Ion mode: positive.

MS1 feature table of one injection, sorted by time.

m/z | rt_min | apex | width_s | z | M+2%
710.651 | 17.72 | 5.4e1 | 3 | - | -
533.462 | 17.72 | 3.8e1 | 4 | - | -
157.080 | 17.72 | 3.4e1 | 7 | - | -
939.741 | 17.72 | 2.2e1 | 5 | - | -
637.623 | 17.72 | 8.7e1 | 6 | - | -
663.633 | 17.72 | 8.0e1 | 7 | - | -
657.595 | 17.72 | 6.9e1 | 13 | - | -
601.529 | 17.72 | 6.2e1 | 2 | - | -
689.645 | 17.72 | 5.9e1 | 6 | - | -
561.506 | 17.72 | 5.9e1 | 9 | - | -
669.595 | 17.72 | 5.9e1 | 4 | - | -
496.469 | 17.72 | 5.4e1 | 9 | - | -
697.637 | 17.72 | 4.9e1 | 5 | - | -
583.583 | 17.72 | 4.9e1 | 10 | - | -
572.508 | 17.72 | 4.4e1 | 5 | - | -
507.453 | 17.72 | 4.2e1 | 8 | - | -
625.527 | 17.72 | 4.2e1 | 6 | - | -
521.466 | 17.72 | 3.8e1 | 5 | - | -
786.789 | 17.72 | 2.9e1 | 7 | - | -
631.581 | 17.73 | 8.3e1 | 19 | - | -
657.585 | 17.73 | 6.7e1 | 6 | - | -
469.918 | 17.73 | 6.4e1 | 6 | - | -
597.600 | 17.73 | 5.5e1 | 6 | - | -
506.461 | 17.73 | 4.5e1 | 7 | - | -
541.541 | 17.73 | 4.3e1 | 5 | - | -
406.323 | 17.73 | 3.8e1 | 7 | - | -
401.932 | 17.73 | 3.7e1 | 7 | - | -
666.805 | 17.73 | 3.3e1 | 6 | - | -
456.446 | 17.73 | 1.8e1 | 5 | - | -
658.607 | 17.74 | 8.8e1 | 7 | - | -
574.518 | 17.74 | 8.2e1 | 8 | - | -
617.557 | 17.74 | 7.9e1 | 8 | - | -
603.547 | 17.74 | 7.6e1 | 12 | - | -
628.567 | 17.74 | 7.2e1 | 9 | - | -
642.578 | 17.74 | 6.9e1 | 4 | - | -
668.612 | 17.74 | 6.8e1 | 5 | - | -
696.645 | 17.74 | 6.2e1 | 11 | - | -
523.489 | 17.74 | 5.8e1 | 12 | - | -
547.484 | 17.74 | 5.5e1 | 14 | - | -
584.593 | 17.74 | 5.0e1 | 4 | - | -
742.698 | 17.74 | 4.9e1 | 7 | - | -
494.453 | 17.74 | 4.6e1 | 3 | - | -
544.466 | 17.74 | 4.3e1 | 4 | - | -
737.668 | 17.74 | 4.2e1 | 5 | - | -
726.660 | 17.74 | 4.1e1 | 5 | - | -
413.254 | 17.74 | 3.6e1 | 5 | - | -
504.442 | 17.74 | 2.9e1 | 7 | - | -
1081.796 | 17.74 | 2.4e1 | 3 | - | -
481.443 | 17.74 | 2.0e1 | 5 | - | -
977.762 | 17.74 | 2.0e1 | 4 | - | -
529.428 | 17.74 | 2.0e1 | 5 | - | -
447.896 | 17.74 | 1.9e1 | 5 | - | -
643.575 | 17.75 | 7.4e1 | 16 | - | -
535.484 | 17.75 | 5.1e1 | 5 | - | -
545.458 | 17.75 | 4.7e1 | 6 | - | -
870.749 | 17.75 | 4.7e1 | 6 | - | -
294.934 | 17.75 | 2.1e1 | 4 | - | -
692.693 | 17.76 | 8.6e1 | 6 | - | -
680.680 | 17.76 | 7.8e1 | 7 | - | -
666.673 | 17.76 | 7.8e1 | 7 | - | -
694.683 | 17.76 | 6.9e1 | 5 | - | -
687.641 | 17.76 | 6.7e1 | 15 | - | -
539.522 | 17.76 | 6.2e1 | 6 | - | -
699.637 | 17.76 | 5.9e1 | 15 | - | -
712.656 | 17.76 | 5.4e1 | 4 | - | -
559.481 | 17.76 | 4.6e1 | 7 | - | -
129.988 | 17.76 | 4.1e1 | 6 | - | -
505.428 | 17.76 | 3.2e1 | 4 | - | -
557.460 | 17.76 | 2.7e1 | 3 | - | -
751.687 | 17.76 | 2.3e1 | 3 | - | -
147.931 | 17.76 | 2.2e1 | 4 | - | -
534.488 | 17.77 | 8.5e1 | 9 | - | -
560.506 | 17.77 | 7.7e1 | 3 | - | -
682.621 | 17.77 | 7.4e1 | 4 | - | -
615.548 | 17.77 | 7.3e1 | 8 | - | -
520.474 | 17.77 | 6.3e1 | 11 | - | -
700.658 | 17.77 | 6.1e1 | 4 | - | -
611.622 | 17.77 | 5.7e1 | 5 | - | -
586.517 | 17.77 | 5.3e1 | 5 | - | -
542.538 | 17.77 | 4.6e1 | 5 | - | -
530.458 | 17.77 | 3.5e1 | 15 | - | -
517.444 | 17.77 | 2.1e1 | 4 | - | -
446.879 | 17.77 | 2.0e1 | 6 | - | -
581.568 | 17.78 | 8.9e1 | 10 | - | -
565.540 | 17.78 | 8.8e1 | 5 | - | -
688.658 | 17.78 | 8.4e1 | 13 | - | -
587.520 | 17.78 | 7.3e1 | 3 | - | -
684.622 | 17.78 | 6.7e1 | 4 | - | -
563.516 | 17.78 | 6.5e1 | 4 | - | -
671.602 | 17.78 | 6.4e1 | 22 | - | -
714.662 | 17.78 | 6.0e1 | 6 | - | -
685.619 | 17.78 | 5.9e1 | 4 | - | -
730.706 | 17.78 | 5.7e1 | 7 | - | -
511.490 | 17.78 | 3.3e1 | 8 | - | -
659.608 | 17.78 | 8.8e1 | 11 | - | -
686.645 | 17.78 | 7.6e1 | 9 | - | -
587.508 | 17.78 | 6.6e1 | 9 | - | -
670.616 | 17.78 | 6.3e1 | 8 | - | -
619.582 | 17.79 | 9.0e1 | 6 | - | -
702.667 | 17.79 | 7.5e1 | 14 | - | -
673.617 | 17.79 | 6.9e1 | 5 | - | -
105.954 | 17.79 | 3.7e1 | 7 | - | -
518.464 | 17.79 | 3.3e1 | 3 | - | -
492.446 | 17.79 | 3.2e1 | 4 | - | -
715.661 | 17.80 | 5.7e1 | 5 | - | -
639.628 | 17.80 | 5.7e1 | 3 | - | -
304.886 | 17.82 | 8.0e1 | 4 | - | -
103.505 | 17.82 | 6.1e1 | 2 | - | -
194.975 | 17.82 | 4.9e1 | 2 | - | -
459.823 | 17.82 | 2.8e1 | 3 | - | -
566.713 | 17.82 | 2.6e1 | 5 | - | -
201.972 | 17.83 | 4.6e1 | 2 | - | -
107.960 | 17.83 | 3.6e1 | 4 | - | -
108.962 | 17.83 | 3.2e1 | 5 | - | -
126.965 | 17.83 | 7.2e1 | 9 | - | -
131.934 | 17.83 | 3.3e1 | 2 | - | -
163.988 | 17.83 | 3.2e1 | 3 | - | -
274.860 | 17.84 | 8.3e1 | 6 | - | -
165.982 | 17.84 | 7.4e1 | 5 | - | -
169.976 | 17.84 | 6.3e1 | 10 | - | -
124.954 | 17.85 | 2.6e1 | 7 | - | -
408.777 | 17.86 | 3.2e1 | 4 | - | -
280.908 | 17.86 | 2.0e1 | 4 | - | -
260.874 | 17.88 | 3.2e1 | 2 | - | -
254.910 | 17.88 | 7.5e1 | 5 | - | -
184.954 | 17.88 | 2.5e1 | 6 | - | -
214.885 | 17.88 | 2.4e1 | 6 | - | -
143.920 | 17.88 | 2.2e1 | 3 | - | -
153.000 | 17.88 | 1.8e1 | 4 | - | -
293.852 | 17.89 | 6.6e1 | 6 | - | -
133.926 | 17.89 | 6.4e1 | 3 | - | -
153.978 | 17.89 | 2.8e1 | 5 | - | -
174.951 | 17.90 | 4.7e1 | 4 | - | -
183.979 | 17.90 | 3.5e1 | 3 | - | -
112.958 | 17.91 | 6.9e1 | 12 | - | -
163.983 | 17.91 | 2.4e1 | 5 | - | -
360.798 | 17.91 | 2.1e1 | 3 | - | -
171.990 | 17.92 | 6.8e1 | 15 | - | -
155.985 | 17.92 | 2.6e1 | 6 | - | -
449.781 | 17.92 | 1.9e1 | 4 | - | -
159.963 | 17.93 | 9.0e1 | 7 | - | -
110.519 | 17.93 | 4.6e1 | 13 | - | -
408.783 | 17.93 | 4.2e1 | 3 | - | -
137.981 | 17.93 | 2.9e1 | 5 | - | -
159.966 | 17.94 | 8.7e1 | 29 | - | -
232.951 | 17.94 | 1.9e1 | 2 | - | -
144.981 | 17.95 | 4.5e1 | 12 | - | -
388.823 | 17.95 | 2.2e1 | 3 | - | -
309.838 | 17.96 | 3.6e1 | 8 | - | -
133.970 | 17.96 | 2.6e1 | 10 | - | -
306.863 | 17.96 | 2.5e1 | 4 | - | -
127.454 | 17.96 | 1.8e1 | 10 | - | -
385.815 | 17.97 | 7.4e1 | 4 | - | -
191.915 | 17.97 | 2.0e1 | 4 | - | -
484.789 | 17.97 | 2.0e1 | 7 | - | -
210.923 | 17.98 | 7.4e1 | 6 | - | -
147.965 | 17.98 | 7.3e1 | 11 | - | -
185.957 | 17.98 | 6.9e1 | 6 | - | -
338.839 | 17.98 | 6.1e1 | 9 | - | -
579.664 | 17.98 | 2.4e1 | 4 | - | -
416.745 | 17.98 | 1.8e1 | 4 | - | -
236.947 | 17.99 | 3.9e1 | 6 | - | -
131.966 | 17.99 | 2.6e1 | 7 | - | -
125.470 | 17.99 | 2.5e1 | 8 | - | -
386.822 | 17.99 | 5.1e1 | 5 | - | -
173.951 | 17.99 | 1.9e1 | 6 | - | -
134.474 | 17.99 | 1.8e1 | 11 | - | -
375.791 | 17.99 | 1.8e1 | 12 | - | -
490.719 | 18.00 | 1.9e1 | 8 | - | -
151.950 | 18.00 | 1.8e1 | 8 | - | -
114.966 | 18.01 | 7.5e1 | 23 | - | -
165.445 | 18.01 | 7.0e1 | 7 | - | -
223.909 | 18.02 | 2.7e1 | 12 | - | -
153.944 | 18.02 | 2.2e1 | 4 | - | -
654.627 | 18.02 | 2.0e1 | 5 | - | -
263.866 | 18.03 | 2.6e1 | 4 | - | -
455.767 | 18.03 | 2.6e1 | 4 | - | -
140.993 | 18.04 | 2.1e1 | 7 | - | -
195.915 | 18.05 | 2.2e1 | 12 | - | -
139.963 | 18.05 | 6.4e1 | 7 | - | -
414.742 | 18.05 | 5.8e1 | 18 | - | -
142.963 | 18.06 | 7.9e1 | 11 | - | -
336.858 | 18.06 | 2.5e1 | 8 | - | -
332.877 | 18.06 | 1.9e1 | 7 | - | -
260.886 | 18.06 | 1.8e1 | 4 | - | -
275.893 | 18.07 | 4.0e1 | 3 | - | -
334.864 | 18.09 | 8.0e1 | 7 | - | -
165.447 | 18.09 | 4.8e1 | 7 | - | -
410.764 | 18.10 | 3.3e1 | 4 | - | -
363.782 | 18.10 | 3.0e1 | 6 | - | -
287.887 | 18.11 | 7.4e1 | 8 | - | -
115.967 | 18.11 | 5.5e1 | 10 | - | -
310.844 | 18.11 | 5.1e1 | 5 | - | -
139.964 | 18.13 | 7.3e1 | 11 | - | -
143.962 | 18.13 | 4.5e1 | 4 | - | -
145.931 | 18.13 | 3.7e1 | 19 | - | -
363.789 | 18.13 | 3.2e1 | 6 | - | -
156.969 | 18.13 | 2.7e1 | 6 | - | -
111.970 | 18.14 | 8.4e1 | 11 | - | -
263.862 | 18.14 | 3.7e1 | 6 | - | -
304.890 | 18.15 | 2.2e1 | 5 | - | -
276.883 | 18.15 | 1.9e1 | 6 | - | -
142.958 | 18.17 | 5.3e1 | 17 | - | -
338.840 | 18.17 | 4.1e1 | 15 | - | -
184.981 | 18.18 | 2.3e1 | 8 | - | -
143.958 | 18.19 | 4.5e1 | 16 | - | -
304.880 | 18.19 | 1.8e1 | 6 | - | -
236.942 | 18.20 | 1.8e1 | 6 | - | -
263.861 | 18.22 | 2.1e1 | 6 | - | -
139.966 | 18.23 | 5.6e1 | 4 | - | -
149.952 | 18.24 | 2.5e1 | 9 | - | -
275.883 | 18.25 | 2.1e1 | 6 | - | -
193.919 | 18.27 | 6.5e1 | 12 | - | -
334.869 | 18.27 | 2.5e1 | 6 | - | -
115.964 | 18.29 | 3.3e1 | 6 | - | -
118.945 | 18.29 | 2.6e1 | 6 | - | -
139.962 | 18.30 | 4.3e1 | 7 | - | -
241.878 | 18.32 | 2.0e1 | 4 | - | -
117.935 | 18.34 | 4.1e1 | 37 | - | -
149.949 | 18.34 | 1.9e1 | 3 | - | -
143.958 | 18.35 | 5.2e1 | 21 | - | -
159.965 | 18.35 | 4.4e1 | 15 | - | -
414.735 | 18.35 | 2.0e1 | 10 | - | -
186.954 | 18.38 | 5.4e1 | 8 | - | -
408.784 | 18.38 | 1.7e1 | 5 | - | -
111.966 | 18.39 | 2.7e1 | 7 | - | -
142.962 | 18.43 | 4.2e1 | 9 | - | -
114.967 | 18.43 | 3.2e1 | 7 | - | -
146.936 | 18.43 | 2.1e1 | 4 | - | -
115.964 | 18.45 | 1.7e1 | 7 | - | -
186.957 | 18.50 | 4.0e1 | 9 | - | -
112.952 | 18.50 | 1.9e1 | 9 | - | -
130.964 | 18.51 | 6.1e1 | 9 | - | -
258.879 | 18.52 | 4.4e1 | 5 | - | -
139.960 | 18.54 | 2.6e1 | 6 | - | -
145.928 | 18.54 | 4.5e1 | 3 | - | -
118.940 | 18.59 | 5.3e1 | 6 | - | -
142.960 | 18.59 | 3.4e1 | 7 | - | -
114.964 | 18.60 | 2.1e1 | 8 | - | -
139.964 | 18.60 | 2.9e1 | 7 | - | -
146.938 | 18.61 | 2.4e1 | 6 | - | -
107.948 | 18.61 | 1.9e1 | 8 | - | -
118.941 | 18.66 | 5.7e1 | 11 | - | -
246.861 | 18.66 | 2.0e1 | 5 | - | -
130.964 | 18.67 | 4.5e1 | 7 | - | -
107.950 | 18.69 | 2.2e1 | 3 | - | -
135.941 | 18.71 | 2.6e1 | 4 | - | -
146.939 | 18.73 | 2.3e1 | 5 | - | -
143.957 | 18.76 | 3.4e1 | 35 | - | -
107.949 | 18.80 | 2.4e1 | 19 | - | -
142.958 | 18.81 | 2.5e1 | 10 | - | -
258.879 | 18.81 | 2.1e1 | 4 | - | -
128.952 | 18.82 | 3.6e1 | 6 | - | -
139.962 | 18.83 | 2.5e1 | 14 | - | -
193.916 | 18.88 | 2.2e1 | 7 | - | -
118.943 | 18.91 | 6.6e1 | 8 | - | -
142.961 | 18.92 | 2.5e1 | 12 | - | -
128.946 | 18.96 | 3.1e1 | 6 | - | -
118.941 | 18.98 | 5.4e1 | 26 | - | -
146.933 | 18.98 | 2.1e1 | 9 | - | -
100.932 | 18.98 | 2.0e1 | 41 | - | -
163.937 | 19.00 | 1.8e1 | 3 | - | -
159.967 | 19.01 | 1.8e1 | 5 | - | -
135.945 | 19.02 | 3.4e1 | 38 | - | -
113.964 | 19.10 | 5.7e1 | 12 | - | -
186.955 | 19.11 | 2.7e1 | 14 | - | -
146.934 | 19.12 | 2.0e1 | 4 | - | -
128.948 | 19.15 | 3.8e1 | 8 | - | -
186.951 | 19.18 | 2.2e1 | 4 | - | -
128.953 | 19.23 | 4.3e1 | 5 | - | -
142.957 | 19.27 | 2.0e1 | 4 | - | -
143.953 | 19.38 | 2.1e1 | 3 | - | -
145.932 | 19.39 | 4.4e1 | 6 | - | -
107.948 | 19.42 | 2.5e1 | 9 | - | -
